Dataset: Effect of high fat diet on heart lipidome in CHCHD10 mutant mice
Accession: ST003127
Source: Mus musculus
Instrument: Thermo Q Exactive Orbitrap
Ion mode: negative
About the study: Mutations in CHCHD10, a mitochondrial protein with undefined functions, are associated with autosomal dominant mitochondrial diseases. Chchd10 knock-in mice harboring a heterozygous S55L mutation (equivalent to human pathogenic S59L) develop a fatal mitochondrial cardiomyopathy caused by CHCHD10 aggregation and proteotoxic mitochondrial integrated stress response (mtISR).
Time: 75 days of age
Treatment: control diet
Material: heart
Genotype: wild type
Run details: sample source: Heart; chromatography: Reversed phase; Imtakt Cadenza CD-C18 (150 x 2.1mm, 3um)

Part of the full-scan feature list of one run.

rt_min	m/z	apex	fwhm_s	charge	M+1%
1.94	577.0152	9.0e4	7	-	-
1.94	282.0113	9.0e4	8	-	-
1.94	266.0369	6.4e4	6	-	-
1.96	493.0530	4.9e5	8	-	-
1.96	352.1221	4.9e5	5	-	-
1.96	438.9270	4.4e5	7	-	-
1.96	494.0372	4.2e5	7	-	-
1.96	513.9615	3.9e5	3	-	-
1.96	286.0606	3.7e5	10	-	-
1.96	491.9335	3.4e5	5	-	-
1.96	428.8982	3.3e5	5	-	-
1.96	359.9179	3.3e5	7	-	-
1.96	444.9819	2.7e5	7	-	-
1.96	314.0879	2.6e5	9	-	-
1.96	375.8917	2.6e5	6	-	-
1.96	325.1255	2.5e5	5	-	-
1.96	366.9653	2.5e5	6	-	-
1.96	350.9913	2.4e5	3	-	-
1.96	283.1138	2.4e5	8	-	-
1.96	224.9591	2.3e5	5	-	-
1.96	591.8695	2.3e5	5	-	-
1.96	399.0998	2.3e5	10	-	-
1.96	491.9802	2.1e5	6	-	-
1.96	460.9558	2.1e5	6	-	-
1.96	512.8601	2.1e5	7	-	-
1.96	477.9948	2.0e5	6	-	-
1.96	404.9307	1.9e5	5	-	-
1.96	583.8377	1.8e5	5	-	-
1.96	420.9054	1.8e5	5	-	-
1.96	434.9534	1.8e5	5	-	-
1.96	528.9437	1.8e5	6	-	-
1.96	531.9929	1.7e5	7	-	-
1.96	444.8723	1.6e5	7	-	-
1.96	208.9851	1.6e5	3	-	-
1.96	497.9883	1.6e5	6	-	-
1.96	414.9602	1.5e5	7	-	-
1.96	506.9143	1.5e5	6	-	-
1.96	657.0074	1.4e5	8	-	-
1.96	475.9570	1.4e5	6	-	-
1.96	353.0270	1.4e5	7	-	-
1.96	749.0689	1.3e5	8	-	-
1.96	412.9244	1.2e5	6	-	-
1.96	348.9703	1.2e5	6	-	-
1.96	606.8503	1.2e5	3	-	-
1.96	446.0846	1.1e5	6	-	-
1.96	230.0072	1.1e5	7	-	-
1.96	590.8759	1.1e5	3	-	-
1.96	480.8700	1.1e5	7	-	-
1.96	281.0447	1.0e5	9	-	-
1.96	512.0088	9.4e4	8	-	-
1.96	368.0265	9.4e4	8	-	-
1.96	592.9885	9.0e4	9	-	-
1.96	391.9945	8.9e4	6	-	-
1.98	523.8814	5.7e5	7	-	-
1.98	256.0504	5.3e5	7	-	-
1.98	759.9170	5.2e5	6	-	-
1.98	440.0286	5.1e5	6	-	-
1.98	543.0625	5.0e5	6	-	-
1.98	466.1237	5.0e5	7	-	-
1.98	411.9929	4.9e5	6	-	-
1.98	354.9657	4.9e5	7	-	-
1.98	509.9044	4.6e5	6	-	-
1.98	360.9109	4.5e5	7	-	-
1.98	344.9368	4.3e5	6	-	-
1.98	493.9685	4.3e5	5	-	-
1.98	525.8788	4.0e5	7	-	-
1.98	603.0006	3.9e5	6	-	-
1.98	565.0448	3.8e5	6	-	-
1.98	721.9611	3.7e5	6	-	-
1.98	523.9914	3.7e5	6	-	-
1.98	435.9709	3.7e5	6	-	-
1.98	471.9878	3.6e5	6	-	-
1.98	517.9367	3.6e5	7	-	-
1.98	670.8791	3.6e5	5	-	-
1.98	285.1129	3.6e5	7	-	-
1.98	533.9113	3.6e5	6	-	-
1.98	358.0929	3.4e5	8	-	-
1.98	775.8897	3.2e5	6	-	-
1.98	295.0008	3.2e5	9	-	-
1.98	539.9655	3.2e5	6	-	-
1.98	361.0206	3.1e5	7	-	-
1.98	341.0062	3.0e5	7	-	-
1.98	634.0420	3.0e5	6	-	-
1.98	362.9080	3.0e5	6	-	-
1.98	569.9079	2.9e5	7	-	-
1.98	454.9013	2.9e5	7	-	-
1.98	543.0162	2.9e5	6	-	-
1.98	509.9430	2.9e5	6	-	-
1.98	743.9428	2.9e5	5	-	-
1.98	684.0045	2.9e5	5	-	-
1.98	455.0294	2.8e5	6	-	-
1.98	284.0414	2.8e5	8	-	-
1.98	217.0299	2.8e5	7	-	-
1.98	243.9663	2.8e5	9	-	-
1.98	347.1131	2.7e5	7	-	-
1.98	471.0035	2.7e5	6	-	-
1.98	315.0248	2.6e5	7	-	-
1.98	370.9395	2.6e5	6	-	-
1.98	354.0268	2.5e5	8	-	-
1.98	672.9815	2.5e5	5	-	-
1.98	452.1375	2.5e5	5	-	-
1.98	419.0214	2.4e5	7	-	-
1.98	582.9665	2.4e5	5	-	-
1.98	522.8886	2.4e5	6	-	-
1.98	267.9634	2.3e5	9	-	-
1.98	325.0322	2.3e5	6	-	-
1.98	618.9789	2.3e5	6	-	-
1.98	815.0742	2.3e5	5	-	-
1.98	371.1322	2.2e5	6	-	-
1.98	831.0478	2.2e5	3	-	-
1.98	422.9122	2.2e5	7	-	-
1.98	468.1400	2.2e5	7	-	-
1.98	585.8815	2.2e5	7	-	-
1.98	493.9309	2.1e5	5	-	-
1.98	456.0155	2.1e5	6	-	-
1.98	690.0589	2.1e5	3	-	-
1.98	723.9578	2.1e5	5	-	-
1.98	258.0751	2.1e5	8	-	-
1.98	787.0376	2.0e5	5	-	-
1.98	672.8765	2.0e5	5	-	-
1.98	422.9534	1.9e5	7	-	-
1.98	501.9629	1.9e5	6	-	-
1.98	656.0238	1.8e5	6	-	-
1.98	242.0795	1.8e5	13	-	-
1.98	688.8496	1.8e5	5	-	-
1.98	618.0675	1.7e5	6	-	-
1.98	601.8985	1.7e5	5	-	-
1.98	394.1031	1.7e5	6	-	-
1.98	906.9119	1.7e5	6	-	-
1.98	706.0334	1.7e5	3	-	-
1.98	424.0558	1.6e5	5	-	-
1.98	585.9236	1.6e5	7	-	-
1.98	462.0587	1.6e5	6	-	-
1.98	330.0707	1.6e5	8	-	-
1.98	515.9597	1.6e5	5	-	-
1.98	619.0513	1.5e5	6	-	-
1.98	225.0618	1.5e5	12	-	-
1.98	777.8880	1.4e5	5	-	-
1.98	338.9916	1.4e5	9	-	-
1.98	345.0975	1.4e5	5	-	-
1.98	332.9569	1.4e5	6	-	-
1.98	477.0581	1.4e5	6	-	-
1.98	376.0085	1.4e5	7	-	-
1.98	265.9953	1.3e5	9	-	-
1.98	440.9241	1.3e5	3	-	-
1.98	535.9087	1.3e5	8	-	-
1.98	732.8779	1.2e5	5	-	-
1.98	553.9332	1.2e5	5	-	-
1.98	273.1459	1.2e5	9	-	-
1.98	403.0471	1.2e5	5	-	-
1.98	343.0036	1.1e5	9	-	-
1.98	256.0598	1.0e5	7	-	-
1.98	504.0865	6.3e4	6	-	-
1.98	315.0810	6.1e4	8	-	-
2.00	505.1068	5.8e5	5	-	-
2.00	456.0018	5.2e5	6	-	-
2.00	385.1480	4.8e5	6	-	-
2.00	410.1274	4.8e5	6	-	-
2.00	699.9787	4.4e5	6	-	-
2.00	630.1215	4.4e5	6	-	-
2.00	662.0227	4.4e5	5	-	-
2.00	668.0777	4.0e5	5	-	-
2.00	581.0184	3.9e5	6	-	-
2.00	299.0878	3.9e5	8	-	-
2.00	737.9349	3.0e5	5	-	-
2.00	593.0151	3.0e5	6	-	-
2.00	282.0846	2.9e5	8	-	-
2.00	279.0271	2.8e5	9	-	-
2.00	635.0249	2.8e5	6	-	-
2.00	389.1318	2.8e5	10	-	-
2.00	268.0706	2.6e5	7	-	-
2.00	824.9936	2.6e5	5	-	-
2.00	382.1008	2.6e5	12	-	-
2.00	846.9752	2.5e5	5	-	-
2.00	336.0916	2.5e5	7	-	-
2.00	376.9947	2.5e5	6	-	-
2.00	547.9668	2.3e5	7	-	-
2.00	406.9376	2.1e5	7	-	-
2.00	509.9699	2.1e5	6	-	-
2.00	295.9849	2.1e5	7	-	-
2.00	547.9262	2.1e5	7	-	-
2.00	498.0323	2.1e5	5	-	-
2.00	529.9355	2.0e5	7	-	-
2.00	884.9300	2.0e5	3	-	-
2.00	280.0110	2.0e5	7	-	-
2.00	793.0916	1.9e5	5	-	-
2.00	420.1251	1.9e5	6	-	-
2.00	431.0913	1.9e5	8	-	-
2.00	396.0187	1.9e5	5	-	-
2.00	452.0828	1.8e5	7	-	-
2.00	501.0479	1.7e5	5	-	-
2.00	671.9974	1.7e5	6	-	-
2.00	680.0740	1.6e5	5	-	-
2.00	739.9310	1.6e5	5	-	-
2.00	701.9770	1.5e5	5	-	-
2.00	853.0305	1.4e5	5	-	-
2.00	315.0716	1.3e5	9	-	-
2.00	868.9566	1.2e5	5	-	-
2.00	672.9401	1.2e5	3	-	-
2.00	924.8825	1.1e5	3	-	-
2.00	310.1260	1.1e5	7	-	-
2.02	293.0496	4.2e5	7	-	-
2.02	436.0983	3.3e5	7	-	-
2.02	329.0860	2.0e5	12	-	-
2.02	228.0639	1.9e5	15	-	-
2.02	514.0055	1.7e5	8	-	-
2.02	398.1431	1.4e5	6	-	-
2.02	221.9843	1.2e5	7	-	-
2.02	472.0139	1.1e5	5	-	-
2.02	434.9962	1.1e5	5	-	-
2.02	403.0063	1.1e5	9	-	-
2.02	458.0010	1.0e5	6	-	-
2.02	252.0549	5.7e4	13	-	-
2.03	289.0680	5.2e5	9	1	18
2.03	395.1321	4.1e5	5	-	-
2.03	316.0346	3.3e5	7	-	-
2.03	298.0240	2.7e5	8	-	-
2.03	365.0505	1.6e5	8	-	-
2.03	397.1590	1.4e5	6	-	-
2.03	209.0667	1.2e5	5	-	-
2.03	306.0583	1.1e5	6	-	-
2.03	390.1157	1.0e5	7	-	-
2.03	460.1764	9.9e4	8	-	-
2.03	414.1269	9.6e4	5	-	-
2.03	384.0374	9.0e4	5	-	-
2.05	287.0019	3.0e5	7	-	-
2.05	276.0409	2.0e5	6	-	-
2.05	228.9936	1.9e5	9	-	-
2.05	265.0194	1.8e5	6	-	-
2.05	248.0402	1.6e5	6	-	-
2.05	298.0018	8.5e4	5	-	-
2.05	248.9246	7.6e4	6	-	-
2.05	320.0625	6.9e4	5	-	-
2.05	250.9228	5.6e4	8	-	-
2.07	281.0516	3.6e5	6	-	-
2.07	269.0880	2.8e5	11	1	10
2.07	219.0148	1.6e5	35	-	-
2.07	332.1540	1.2e5	9	-	-
2.07	462.1921	7.6e4	6	-	-
2.07	210.9830	6.1e4	7	-	-
2.07	386.9944	5.5e4	6	-	-
2.07	249.0617	5.2e4	9	-	-
2.07	253.0930	4.6e4	6	-	-
2.09	263.0411	3.1e5	12	-	-
2.09	357.1069	1.3e5	11	-	-
2.09	332.0967	1.0e5	7	-	-
2.09	273.0497	8.9e4	6	-	-
2.09	462.1736	6.1e4	6	-	-
2.09	321.0638	4.9e4	4	-	-
2.11	251.9952	5.8e5	8	-	-
2.11	277.0738	5.4e5	8	-	-
2.11	217.0121	4.9e5	7	-	-
2.11	231.0319	3.7e5	7	1	4
2.11	236.0212	2.5e5	8	-	-
2.11	408.0970	2.2e5	7	1	19
2.11	363.1113	2.1e5	7	-	-
2.11	247.0633	1.6e5	6	-	-
2.11	258.0500	1.5e5	7	-	-
2.11	276.0775	1.4e5	8	-	-
2.11	343.1178	1.4e5	8	-	-
2.11	395.0611	1.3e5	6	-	-
2.11	274.0337	1.1e5	6	-	-
2.11	230.0356	9.7e4	7	-	-
2.11	245.0484	8.7e4	4	-	-
2.11	474.0435	7.1e4	5	-	-
2.11	379.0876	7.0e4	5	-	-
2.11	342.0883	6.8e4	8	-	-
2.11	341.0795	6.7e4	7	-	-
2.11	257.0758	6.0e4	9	-	-
2.11	407.1001	5.4e4	7	-	-
2.11	272.0900	5.0e4	9	-	-
2.11	441.1202	4.7e4	9	-	-
2.11	250.1298	4.6e4	6	-	-
2.11	347.0792	4.6e4	6	-	-
2.11	429.2066	4.4e4	8	-	-
2.13	201.0382	1.1e5	8	-	-
2.13	359.1253	6.9e4	7	-	-
2.13	445.0173	5.3e4	8	-	-
2.15	331.0845	1.1e5	6	-	-
2.15	391.1162	4.8e4	9	-	-
2.17	277.1230	2.0e5	8	1	11
2.17	323.0988	2.0e5	9	1	15
2.17	279.0723	7.3e4	8	-	-
2.17	233.0669	6.9e4	13	-	-
2.17	324.1457	5.2e4	8	-	-
2.19	269.0437	1.9e5	8	1	11
2.19	355.1105	6.6e4	7	-	-
2.19	258.1713	5.0e4	7	-	-
2.25	329.1909	2.4e5	8	1	15
2.25	298.9434	7.3e4	7	-	-
2.29	659.3961	7.3e4	7	1	46
2.31	214.1452	1.2e5	7	-	-
2.31	356.2196	4.4e4	8	-	-
2.43	228.1608	3.2e5	11	1	14
2.47	310.2031	4.9e4	13	1	23
2.57	313.1203	5.1e4	11	1	28
2.59	225.1500	1.0e5	10	1	18
2.59	278.1534	7.7e4	10	1	15
2.61	497.1685	6.1e4	22	1	29
2.63	280.1923	1.6e5	10	1	16
2.63	447.1353	1.5e5	9	1	27
2.65	441.3344	6.7e4	10	1	30
2.69	329.2341	2.1e5	11	1	20
2.80	256.1925	6.0e4	10	1	16
2.84	455.3503	1.0e5	10	1	29
2.84	518.3459	5.0e4	10	1	30
3.06	469.3657	4.8e5	10	1	30
3.06	594.3812	6.1e4	10	1	35
3.08	532.3616	3.0e5	10	1	27
3.10	270.2082	2.2e5	10	1	17
3.29	410.2223	5.7e5	8	1	23
3.29	785.4758	2.4e5	7	1	44
3.29	499.2607	2.0e5	8	1	28
3.29	464.2776	1.0e5	8	1	24
3.29	472.2228	8.2e4	8	1	29
3.29	488.2388	7.5e4	12	1	29
3.45	329.0477	4.1e5	9	1	12
3.45	375.0532	1.6e5	9	1	13
3.45	392.0436	1.0e5	9	1	17
3.45	365.0243	7.6e4	9	1	18
3.53	581.2425	4.7e4	11	1	37
3.57	470.3246	9.5e4	12	1	26
3.61	453.3346	7.1e4	13	1	30
3.63	516.3665	9.4e4	13	1	33
3.75	431.1849	4.0e5	9	1	23
3.75	448.1753	1.8e5	9	1	22
3.75	421.1563	1.5e5	9	1	23
3.92	382.1315	4.5e4	18	1	19
3.94	265.1485	5.0e5	9	1	12
3.94	583.2839	6.3e4	12	1	30
3.94	350.1262	4.7e4	9	1	15
3.98	537.2418	8.1e4	10	1	29
4.00	484.3404	4.0e5	11	1	26
4.00	457.3215	7.4e4	11	1	26
4.02	467.3500	3.3e5	11	1	27
4.06	311.2236	6.3e4	39	-	-
4.12	269.2129	6.2e4	16	1	18
4.14	390.2409	9.4e4	10	1	24
4.14	458.3129	4.6e4	14	-	-
4.24	643.2906	2.8e5	10	1	31
4.32	590.2515	5.9e4	11	1	37
4.35	609.2994	1.1e5	12	1	25
4.43	739.2492	1.2e5	8	1	36
4.43	295.2282	4.8e4	12	1	31
4.43	586.3162	4.7e4	14	1	33
4.45	687.2777	2.7e5	8	1	35
4.45	704.2690	7.8e4	10	1	35
4.45	755.2653	7.7e4	8	1	30
4.45	749.2479	6.8e4	8	1	37
4.49	471.3364	5.1e5	8	1	31
4.49	747.5367	1.9e5	7	1	49
4.49	435.3597	1.5e5	8	1	31
4.49	239.1656	1.5e5	8	1	17
4.49	544.2688	1.3e5	10	1	26
4.49	533.3371	5.1e4	8	1	26
4.51	431.1286	5.3e4	13	-	-
4.53	379.1567	1.3e5	21	1	22
4.53	522.2632	6.4e4	8	1	28
4.55	396.1467	1.5e5	22	1	18
4.57	309.1749	9.1e4	10	1	18
4.59	215.1655	1.4e5	9	1	17
4.59	279.1641	9.4e4	9	1	15
4.61	555.2739	1.2e5	10	1	29
4.63	635.3151	5.3e4	11	1	33
4.65	645.3062	1.1e5	10	1	40
4.69	512.3005	7.2e4	9	1	26
4.75	562.3164	1.9e5	10	1	29
4.81	531.2740	9.1e4	9	1	29
4.87	353.2011	5.7e4	9	1	16
4.91	563.2570	2.8e5	12	1	28
4.95	575.2609	5.0e4	9	-	-
4.97	564.2962	7.9e4	7	1	19
4.97	474.2628	6.1e4	7	-	-
4.97	914.3749	5.9e4	9	1	50
4.99	512.2994	3.0e5	8	1	23
4.99	758.2615	1.4e5	8	1	39
4.99	1247.6510	1.4e5	7	1	70
4.99	539.3185	7.2e4	8	-	-
4.99	827.2655	6.3e4	8	-	-
4.99	495.3812	5.4e4	11	1	23
4.99	794.2614	5.4e4	9	-	-
4.99	691.3410	5.2e4	8	1	25
4.99	699.3639	4.9e4	8	-	-
4.99	762.2810	4.5e4	9	-	-
4.99	738.2771	4.5e4	11	-	-
5.01	602.3027	5.2e5	8	1	34
5.01	1179.6635	4.4e5	7	1	72
5.01	748.3062	3.4e5	11	1	38
5.01	742.2895	2.7e5	9	1	39
5.01	732.2903	2.6e5	9	1	31
5.01	696.2923	2.5e5	8	-	-
5.01	697.3107	2.2e5	8	1	33
5.01	485.0690	2.2e5	7	1	19
5.01	760.2612	1.8e5	8	1	43
5.01	670.2901	1.4e5	9	1	28
5.01	764.2814	1.3e5	9	-	-
5.01	512.3708	1.2e5	8	1	23
5.01	1231.6344	9.8e4	6	1	44
5.01	826.2490	8.9e4	8	-	-
5.01	397.2264	8.5e4	7	-	-
